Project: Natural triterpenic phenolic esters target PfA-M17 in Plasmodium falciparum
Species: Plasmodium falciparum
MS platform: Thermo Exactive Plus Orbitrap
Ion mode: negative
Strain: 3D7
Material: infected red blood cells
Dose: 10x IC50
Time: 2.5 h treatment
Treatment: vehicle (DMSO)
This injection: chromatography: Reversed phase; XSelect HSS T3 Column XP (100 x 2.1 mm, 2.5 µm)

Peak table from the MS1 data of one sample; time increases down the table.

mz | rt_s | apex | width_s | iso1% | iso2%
116.928 | 7 | 8.1e5 | 6 | - | -
96.969 | 21 | 6.6e5 | 10 | - | -
96.969 | 22 | 6.2e5 | 3 | - | -
116.928 | 22 | 1.0e6 | 13 | - | -
116.928 | 26 | 1.0e6 | 4 | - | -
155.001 | 26 | 8.2e5 | 5 | - | -
116.928 | 30 | 1.0e6 | 3 | - | -
155.001 | 30 | 7.8e5 | 3 | - | -
208.911 | 36 | 7.5e5 | 3 | - | -
96.969 | 36 | 6.3e5 | 22 | - | -
257.878 | 36 | 4.7e5 | 3 | - | -
155.001 | 41 | 7.9e5 | 2 | - | -
116.928 | 44 | 1.2e6 | 4 | - | -
155.001 | 45 | 8.2e5 | 4 | - | -
116.928 | 47 | 1.2e6 | 6 | - | -
202.025 | 49 | 7.4e5 | 3 | 2 | 8
283.027 | 50 | 1.7e6 | 4 | 5 | 13
116.928 | 50 | 1.1e6 | 2 | - | -
142.019 | 51 | 2.2e6 | 2 | - | -
365.030 | 51 | 8.7e5 | 5 | 10 | 12
447.033 | 51 | 8.2e5 | 6 | 18 | 16
169.047 | 52 | 7.8e5 | 3 | - | -
116.928 | 53 | 6.2e5 | 3 | - | -
223.013 | 53 | 5.1e5 | 3 | - | -
305.013 | 53 | 4.4e5 | 3 | - | -
305.013 | 55 | 4.8e5 | 5 | - | -
141.013 | 56 | 2.9e6 | 14 | - | -
223.014 | 56 | 6.1e5 | 10 | - | -
141.013 | 57 | 1.9e6 | 7 | - | -
223.013 | 57 | 6.2e5 | 5 | - | -
141.028 | 57 | 4.4e5 | 2 | - | -
141.029 | 58 | 4.4e5 | 3 | - | -
305.013 | 59 | 5.9e5 | 7 | - | -
141.004 | 59 | 4.3e5 | 7 | - | -
223.023 | 63 | 8.5e5 | 11 | - | -
140.970 | 63 | 7.5e5 | 6 | - | -
116.928 | 63 | 5.7e5 | 5 | - | -
141.062 | 64 | 7.1e5 | 9 | - | -
223.013 | 65 | 7.8e5 | 3 | - | -
141.033 | 65 | 4.3e5 | 5 | - | -
141.004 | 67 | 1.0e6 | 5 | - | -
141.026 | 67 | 4.3e5 | 7 | - | -
140.997 | 67 | 4.2e5 | 10 | - | -
140.995 | 67 | 3.9e5 | 3 | - | -
143.020 | 67 | 3.1e6 | 10 | - | -
141.005 | 67 | 1.2e6 | 3 | - | -
141.028 | 67 | 6.1e5 | 6 | - | -
140.778 | 67 | 4.4e5 | 4 | - | -
305.013 | 68 | 9.6e5 | 8 | - | -
756.538 | 68 | 4.2e5 | 11 | - | -
635.037 | 68 | 5.8e5 | 9 | - | -
797.539 | 68 | 4.5e5 | 10 | - | -
169.047 | 69 | 1.2e6 | 13 | - | -
756.036 | 69 | 9.4e5 | 12 | - | -
764.023 | 69 | 8.7e5 | 13 | 59 | -
723.022 | 69 | 7.5e5 | 11 | 24 | -
674.034 | 69 | 5.4e5 | 10 | 19 | -
227.100 | 69 | 5.4e5 | 11 | 12 | -
145.097 | 70 | 4.8e5 | 15 | - | -
682.020 | 70 | 4.6e5 | 11 | 43 | -
731.009 | 71 | 4.0e6 | 11 | 20 | 6
797.038 | 71 | 2.8e6 | 19 | 26 | 6
255.106 | 71 | 8.9e5 | 3 | - | -
140.778 | 71 | 5.9e5 | 4 | - | -
251.050 | 71 | 4.7e5 | 25 | - | -
582.977 | 71 | 1.2e6 | 8 | 17 | 15
664.980 | 71 | 1.0e6 | 7 | 20 | -
418.972 | 71 | 8.9e5 | 9 | 15 | 20
336.969 | 71 | 6.5e5 | 10 | 16 | 17
772.010 | 71 | 5.1e5 | 10 | 33 | -
127.001 | 71 | 5.0e5 | 6 | - | -
500.975 | 72 | 9.6e5 | 8 | - | -
746.983 | 72 | 7.4e5 | 10 | - | -
184.058 | 72 | 1.3e6 | 3 | 9 | -
348.064 | 73 | 4.8e5 | 4 | 8 | -
102.056 | 73 | 7.9e5 | 5 | - | -
305.031 | 73 | 4.1e5 | 8 | - | -
173.103 | 74 | 3.4e6 | 3 | 6 | -
154.061 | 74 | 3.1e6 | 5 | 6 | -
236.064 | 74 | 2.0e6 | 5 | 8 | -
255.106 | 74 | 1.8e6 | 4 | 9 | -
337.109 | 74 | 8.6e5 | 4 | 12 | -
419.112 | 74 | 6.2e5 | 4 | - | -
365.030 | 74 | 5.8e5 | 3 | - | -
266.061 | 74 | 5.4e5 | 4 | 14 | -
318.067 | 74 | 4.8e5 | 5 | 12 | -
145.061 | 75 | 1.7e6 | 2 | - | -
217.002 | 75 | 1.3e6 | 3 | 7 | -
283.027 | 75 | 8.6e5 | 3 | 7 | 14
201.024 | 75 | 8.0e5 | 3 | 11 | 17
299.005 | 75 | 7.2e5 | 3 | 8 | -
381.008 | 75 | 4.5e5 | 3 | - | -
104.035 | 75 | 1.7e6 | 2 | - | -
320.032 | 75 | 6.0e5 | 3 | - | -
213.048 | 76 | 4.0e6 | 3 | 7 | -
268.040 | 76 | 1.2e6 | 2 | 8 | -
295.051 | 76 | 1.1e6 | 3 | 7 | -
193.064 | 76 | 9.0e5 | 3 | - | -
238.030 | 76 | 8.0e5 | 3 | - | -
263.096 | 76 | 7.9e5 | 5 | 14 | 5
391.069 | 76 | 7.4e5 | 2 | - | -
350.043 | 76 | 6.4e5 | 3 | - | -
377.054 | 76 | 5.0e5 | 3 | - | -
156.027 | 76 | 2.7e6 | 3 | 4 | -
309.067 | 76 | 1.8e6 | 3 | 11 | -
155.001 | 76 | 1.6e6 | 2 | 3 | 5
272.085 | 76 | 1.5e6 | 3 | 10 | -
170.043 | 76 | 1.3e6 | 3 | 6 | -
242.075 | 76 | 7.7e5 | 2 | - | -
258.069 | 76 | 7.3e5 | 2 | - | -
89.024 | 76 | 6.4e5 | 3 | - | -
231.059 | 76 | 4.9e5 | 2 | - | -
201.048 | 76 | 4.7e5 | 3 | - | -
146.064 | 77 | 3.1e6 | 4 | 3 | -
113.035 | 77 | 1.9e6 | 3 | 5 | -
254.087 | 77 | 1.9e6 | 3 | 8 | 17
127.051 | 77 | 1.8e6 | 2 | 4 | -
313.112 | 77 | 1.4e6 | 2 | - | -
321.079 | 77 | 1.3e6 | 3 | 11 | -
299.096 | 77 | 1.2e6 | 3 | - | -
239.015 | 77 | 1.1e6 | 4 | 8 | 9
113.024 | 77 | 1.1e6 | 2 | - | -
143.034 | 77 | 9.0e5 | 2 | - | -
200.053 | 77 | 7.9e5 | 3 | - | -
401.096 | 77 | 7.7e5 | 2 | - | -
277.114 | 77 | 4.9e5 | 3 | - | -
114.019 | 77 | 4.8e5 | 3 | - | -
175.071 | 77 | 4.6e5 | 4 | - | -
311.108 | 78 | 3.8e6 | 2 | 10 | -
146.064 | 78 | 3.1e6 | 2 | 3 | -
405.141 | 78 | 2.9e6 | 2 | 14 | -
268.102 | 78 | 2.2e6 | 2 | 11 | -
161.045 | 78 | 1.9e6 | 2 | - | -
88.040 | 78 | 1.6e6 | 3 | 3 | -
364.114 | 78 | 1.0e6 | 2 | 8 | -
391.125 | 78 | 1.0e6 | 2 | 12 | -
291.130 | 78 | 8.6e5 | 2 | 9 | -
128.035 | 78 | 7.4e5 | 5 | - | -
310.113 | 78 | 6.2e5 | 6 | 12 | 59
146.058 | 78 | 4.0e5 | 4 | - | -
333.078 | 78 | 1.5e6 | 5 | 11 | 7
101.024 | 78 | 9.3e5 | 2 | 7 | -
118.050 | 79 | 2.8e6 | 3 | 4 | -
369.143 | 79 | 1.9e6 | 4 | 12 | 5
180.058 | 79 | 2.0e6 | 9 | 22 | 2
143.034 | 79 | 1.8e6 | 2 | 9 | 4
735.267 | 79 | 7.0e5 | 10 | 32 | 19
119.034 | 80 | 2.9e6 | 2 | 6 | -
130.050 | 80 | 2.8e6 | 6 | - | -
113.024 | 80 | 2.0e6 | 3 | - | -
236.571 | 80 | 4.1e5 | 5 | - | -
131.034 | 80 | 7.9e5 | 4 | 10 | -
89.024 | 81 | 4.0e6 | 8 | 4 | -
161.045 | 81 | 3.5e6 | 9 | - | -
238.088 | 81 | 2.2e6 | 9 | - | -
118.050 | 81 | 1.7e6 | 6 | - | -
359.118 | 81 | 1.2e6 | 8 | 14 | -
713.285 | 82 | 2.2e6 | 7 | 25 | -
143.034 | 82 | 2.1e6 | 2 | - | -
101.024 | 82 | 1.4e6 | 9 | - | -
149.045 | 82 | 6.2e5 | 10 | - | -
119.034 | 82 | 2.8e6 | 5 | 6 | -
113.024 | 82 | 2.0e6 | 3 | - | -
240.079 | 82 | 1.3e6 | 11 | 19 | -
131.034 | 82 | 7.9e5 | 3 | - | -
417.140 | 83 | 9.5e5 | 3 | - | -
475.172 | 83 | 4.9e5 | 5 | - | -
143.034 | 83 | 1.7e6 | 7 | - | -
179.059 | 84 | 3.8e5 | 4 | - | -
237.084 | 85 | 3.2e6 | 4 | - | -
237.065 | 85 | 4.7e5 | 7 | - | -
113.024 | 86 | 1.5e6 | 4 | 8 | -
294.118 | 86 | 6.1e5 | 7 | 14 | -
114.055 | 87 | 2.8e6 | 6 | 6 | -
89.024 | 87 | 1.7e6 | 3 | - | -
658.253 | 87 | 1.0e6 | 7 | 23 | 9
237.117 | 87 | 4.0e5 | 3 | - | -
89.024 | 88 | 1.8e6 | 3 | - | -
180.059 | 88 | 1.0e6 | 7 | - | -
113.024 | 88 | 9.0e5 | 6 | - | -
116.928 | 88 | 4.6e5 | 13 | - | -
118.050 | 88 | 4.4e5 | 4 | - | -
600.218 | 88 | 3.9e5 | 6 | 21 | -
422.141 | 89 | 1.1e6 | 9 | 15 | 3
378.109 | 90 | 3.1e6 | 9 | 12 | 4
320.074 | 90 | 1.4e6 | 9 | - | -
215.032 | 90 | 8.9e5 | 19 | - | -
561.174 | 90 | 4.8e5 | 9 | 18 | 7
281.029 | 91 | 5.0e5 | 11 | 6 | -
323.076 | 92 | 1.5e6 | 11 | - | -
425.144 | 92 | 6.5e5 | 10 | - | -
156.990 | 92 | 4.9e5 | 6 | - | -
272.089 | 92 | 5.1e5 | 11 | - | -
87.045 | 93 | 4.1e6 | 5 | - | -
400.090 | 93 | 4.4e5 | 13 | - | -
89.024 | 95 | 6.5e5 | 6 | - | -
116.071 | 95 | 5.7e5 | 2 | - | -
222.014 | 96 | 1.2e6 | 15 | - | -
114.055 | 96 | 5.4e5 | 4 | - | -
324.081 | 97 | 9.2e5 | 14 | 10 | -
296.134 | 98 | 2.3e6 | 7 | 13 | 1
198.074 | 99 | 3.8e6 | 4 | 8 | 1
299.136 | 99 | 1.4e6 | 6 | 11 | -
376.151 | 99 | 5.9e5 | 7 | 15 | 4
255.131 | 100 | 8.9e5 | 5 | 10 | -
280.076 | 101 | 4.9e5 | 7 | 12 | -
128.071 | 101 | 1.1e6 | 2 | - | -
156.990 | 104 | 8.8e5 | 12 | - | -
87.045 | 104 | 4.1e6 | 15 | - | -
96.969 | 104 | 4.3e5 | 22 | - | -
155.001 | 105 | 5.9e5 | 13 | - | -
210.074 | 106 | 8.6e5 | 7 | 10 | -
116.928 | 106 | 6.9e5 | 17 | - | -
211.000 | 106 | 4.3e5 | 9 | 5 | -
116.928 | 109 | 7.3e5 | 2 | - | -
156.990 | 109 | 9.1e5 | 33 | 5 | -
305.022 | 110 | 7.2e5 | 20 | - | -
223.019 | 111 | 2.3e6 | 55 | - | -
87.045 | 114 | 4.0e6 | 4 | - | -
96.969 | 114 | 4.4e5 | 7 | - | -
87.045 | 117 | 3.9e6 | 5 | - | -
168.066 | 117 | 1.5e6 | 11 | 8 | -
87.045 | 118 | 3.8e6 | 2 | - | -
148.043 | 118 | 9.3e5 | 2 | 6 | -
116.928 | 119 | 1.1e6 | 10 | - | -
87.045 | 121 | 3.7e6 | 2 | - | -
116.928 | 122 | 1.2e6 | 4 | - | -
230.046 | 123 | 2.7e6 | 7 | 8 | 4
312.048 | 123 | 4.6e5 | 8 | 9 | 4
415.182 | 124 | 2.1e6 | 10 | 19 | 2
87.045 | 125 | 3.9e6 | 6 | - | -
96.969 | 126 | 4.7e5 | 12 | - | -
149.046 | 126 | 4.2e5 | 4 | - | -
87.045 | 131 | 3.7e6 | 2 | - | -
116.928 | 131 | 1.3e6 | 9 | - | -
155.001 | 132 | 8.1e5 | 56 | - | -
96.969 | 132 | 4.3e5 | 3 | - | -
87.045 | 133 | 3.9e6 | 8 | - | -
87.045 | 135 | 3.9e6 | 3 | - | -
87.045 | 136 | 4.0e6 | 2 | - | -
201.024 | 137 | 5.8e5 | 49 | - | -
299.005 | 137 | 4.2e5 | 46 | - | -
87.045 | 138 | 3.9e6 | 3 | - | -
116.928 | 138 | 1.4e6 | 29 | - | -
156.990 | 138 | 6.5e5 | 15 | - | -
96.969 | 139 | 4.8e5 | 14 | - | -
87.045 | 141 | 3.8e6 | 2 | - | -
87.045 | 146 | 4.1e6 | 6 | - | -
130.087 | 146 | 6.8e5 | 2 | - | -
96.969 | 147 | 4.8e5 | 6 | - | -
87.045 | 148 | 3.4e6 | 4 | - | -
87.045 | 150 | 3.8e6 | 6 | - | -
294.092 | 151 | 6.3e5 | 12 | 12 | -
283.162 | 153 | 3.1e6 | 6 | 13 | 1
226.074 | 153 | 8.0e5 | 8 | 7 | 4
261.181 | 153 | 6.5e5 | 5 | 14 | -
87.045 | 156 | 3.5e6 | 7 | - | -
132.012 | 157 | 5.5e5 | 2 | 5 | -
96.969 | 158 | 4.3e5 | 5 | - | -
201.024 | 158 | 4.3e5 | 9 | - | -
237.090 | 158 | 1.4e6 | 21 | - | -
87.045 | 159 | 3.7e6 | 4 | - | -
335.088 | 160 | 5.2e5 | 5 | 11 | 5
96.969 | 160 | 4.5e5 | 5 | - | -
87.045 | 161 | 3.6e6 | 9 | - | -
387.116 | 164 | 1.9e6 | 27 | 13 | -
213.093 | 164 | 4.5e5 | 9 | 5 | -
283.162 | 165 | 3.2e6 | 6 | 13 | 1
261.181 | 165 | 1.1e6 | 5 | 13 | -
226.074 | 165 | 9.5e5 | 8 | 7 | 4
333.142 | 168 | 8.9e5 | 7 | - | -
311.160 | 168 | 5.7e5 | 7 | - | -
131.090 | 169 | 2.9e6 | 5 | - | -
87.045 | 170 | 3.2e6 | 3 | - | -
383.121 | 170 | 6.9e5 | 6 | 19 | 2
361.139 | 170 | 5.1e5 | 6 | 20 | 5
262.068 | 171 | 1.7e6 | 8 | 13 | -
276.053 | 171 | 4.1e5 | 8 | 12 | 4
87.045 | 172 | 3.4e6 | 6 | - | -
96.969 | 172 | 4.5e5 | 2 | - | -
135.030 | 173 | 7.7e5 | 2 | - | -
237.090 | 175 | 8.7e5 | 30 | - | -
155.001 | 175 | 6.9e5 | 12 | - | -
87.045 | 175 | 3.5e6 | 2 | - | -
116.928 | 175 | 1.2e6 | 3 | - | -
87.045 | 178 | 3.5e6 | 2 | - | -
116.928 | 178 | 1.1e6 | 2 | - | -
217.033 | 179 | 1.5e6 | 9 | 8 | -
87.045 | 180 | 3.8e6 | 6 | - | -
96.969 | 180 | 4.7e5 | 13 | - | -
87.045 | 181 | 3.6e6 | 2 | - | -
130.087 | 182 | 1.7e6 | 2 | - | -
96.969 | 183 | 4.3e5 | 3 | - | -
87.045 | 184 | 3.7e6 | 4 | - | -
156.990 | 185 | 4.5e5 | 32 | - | -
87.045 | 186 | 3.6e6 | 3 | - | -
135.031 | 186 | 2.7e6 | 6 | - | -
87.045 | 187 | 3.8e6 | 3 | - | -
87.045 | 191 | 3.7e6 | 7 | - | -
87.045 | 193 | 3.6e6 | 5 | - | -
223.019 | 193 | 1.1e6 | 46 | - | -
249.977 | 193 | 5.8e5 | 118 | - | -
96.969 | 193 | 4.8e5 | 11 | - | -
116.928 | 194 | 1.2e6 | 3 | - | -
116.928 | 195 | 1.2e6 | 5 | - | -
87.045 | 197 | 3.8e6 | 3 | - | -
96.969 | 198 | 4.6e5 | 8 | - | -
87.045 | 198 | 3.7e6 | 2 | - | -
217.002 | 198 | 2.2e6 | 50 | - | -
155.001 | 198 | 8.5e5 | 44 | - | -
232.974 | 198 | 4.4e5 | 51 | - | -
201.024 | 199 | 6.1e5 | 50 | - | -
156.990 | 200 | 4.0e5 | 19 | - | -
87.045 | 201 | 3.8e6 | 3 | - | -
87.045 | 203 | 3.9e6 | 3 | - | -
189.051 | 204 | 1.7e6 | 10 | 7 | -
87.045 | 204 | 3.8e6 | 3 | - | -
87.045 | 205 | 3.7e6 | 3 | - | -
96.969 | 205 | 4.6e5 | 3 | - | -
87.045 | 207 | 3.7e6 | 11 | - | -
373.208 | 210 | 3.8e5 | 9 | 19 | -
146.045 | 212 | 1.5e6 | 3 | - | -
335.088 | 212 | 5.4e5 | 8 | 11 | 4
203.066 | 213 | 3.9e5 | 13 | - | -
128.035 | 214 | 4.9e5 | 2 | - | -
250.030 | 217 | 4.1e5 | 5 | 10 | -
87.045 | 217 | 3.0e6 | 4 | - | -
168.027 | 219 | 9.0e5 | 7 | 6 | -
102.056 | 219 | 6.5e5 | 4 | - | -
160.935 | 219 | 5.1e5 | 21 | - | -
146.042 | 220 | 6.9e5 | 3 | - | -
219.061 | 220 | 5.3e5 | 8 | 8 | -
116.928 | 221 | 1.4e6 | 12 | - | -
146.032 | 224 | 6.8e5 | 6 | 7 | -
129.038 | 224 | 6.1e5 | 13 | - | -
146.048 | 224 | 3.5e6 | 4 | 9 | 64
146.042 | 224 | 3.2e6 | 6 | 8 | 2
145.996 | 224 | 5.7e5 | 6 | 8 | -
146.057 | 224 | 5.5e5 | 3 | - | -
102.056 | 225 | 1.4e6 | 3 | 5 | -
147.042 | 225 | 6.3e5 | 13 | - | -
87.045 | 226 | 3.3e6 | 5 | - | -
245.970 | 226 | 6.6e5 | 13 | 6 | -
331.044 | 226 | 4.2e5 | 19 | - | -
102.056 | 227 | 1.5e6 | 2 | 4 | -
146.048 | 228 | 2.2e6 | 2 | 5 | -
146.057 | 228 | 8.1e5 | 3 | 8 | -
244.021 | 228 | 6.3e5 | 18 | - | -
294.101 | 228 | 4.7e5 | 10 | - | -
146.050 | 228 | 4.5e5 | 6 | - | -
146.042 | 228 | 1.8e6 | 5 | - | -
145.997 | 228 | 6.6e5 | 5 | - | -
87.044 | 229 | 3.3e6 | 4 | - | -
146.093 | 230 | 4.2e5 | 4 | - | -
146.033 | 231 | 4.9e5 | 3 | - | -
116.928 | 231 | 1.1e6 | 17 | - | -
87.045 | 232 | 3.1e6 | 4 | - | -
141.016 | 234 | 2.6e6 | 4 | - | -
337.061 | 234 | 5.8e5 | 23 | - | -
160.935 | 234 | 4.1e5 | 34 | - | -
146.042 | 234 | 8.6e5 | 4 | - | -
228.048 | 235 | 2.1e6 | 15 | 8 | -
141.016 | 235 | 3.0e6 | 3 | - | -
168.027 | 235 | 9.3e5 | 15 | - | -
244.013 | 236 | 4.0e5 | 16 | - | -
250.030 | 238 | 4.4e5 | 10 | - | -
132.029 | 238 | 1.1e6 | 2 | - | -
146.043 | 238 | 4.2e5 | 6 | 4 | -
141.016 | 239 | 3.5e6 | 4 | - | -
87.045 | 239 | 3.2e6 | 4 | - | -
132.029 | 240 | 1.8e6 | 4 | - | -
141.016 | 241 | 3.8e6 | 2 | - | -
137.040 | 241 | 7.2e5 | 2 | - | -
223.019 | 241 | 4.2e5 | 12 | 7 | -
155.001 | 241 | 7.2e5 | 28 | - | -
201.024 | 241 | 4.6e5 | 14 | 12 | -
141.016 | 242 | 3.7e6 | 4 | - | -
87.045 | 242 | 3.1e6 | 6 | - | -
137.040 | 243 | 2.2e6 | 2 | - | -
115.003 | 244 | 4.8e5 | 3 | - | -
301.064 | 244 | 4.7e5 | 8 | 10 | -
141.016 | 245 | 3.3e6 | 4 | - | -
137.040 | 246 | 3.7e6 | 2 | - | -
115.003 | 247 | 1.0e6 | 3 | - | -
119.016 | 247 | 3.9e5 | 4 | - | -
88.040 | 247 | 1.7e6 | 2 | - | -
116.928 | 248 | 8.0e5 | 5 | - | -
219.043 | 249 | 4.2e5 | 7 | - | -
87.045 | 250 | 3.1e6 | 5 | - | -
114.019 | 250 | 4.9e5 | 6 | - | -
88.040 | 250 | 2.2e6 | 3 | 4 | -
119.016 | 250 | 5.8e5 | 9 | - | -
287.048 | 251 | 2.7e6 | 12 | 9 | 2
133.033 | 252 | 2.7e6 | 4 | 15 | 1
292.059 | 252 | 1.3e6 | 12 | - | -
88.040 | 252 | 2.2e6 | 8 | 5 | 1
115.003 | 252 | 1.5e6 | 5 | 5 | -
265.066 | 253 | 4.6e5 | 10 | - | -
115.003 | 253 | 1.4e6 | 4 | 6 | -
114.019 | 253 | 4.9e5 | 8 | 8 | -
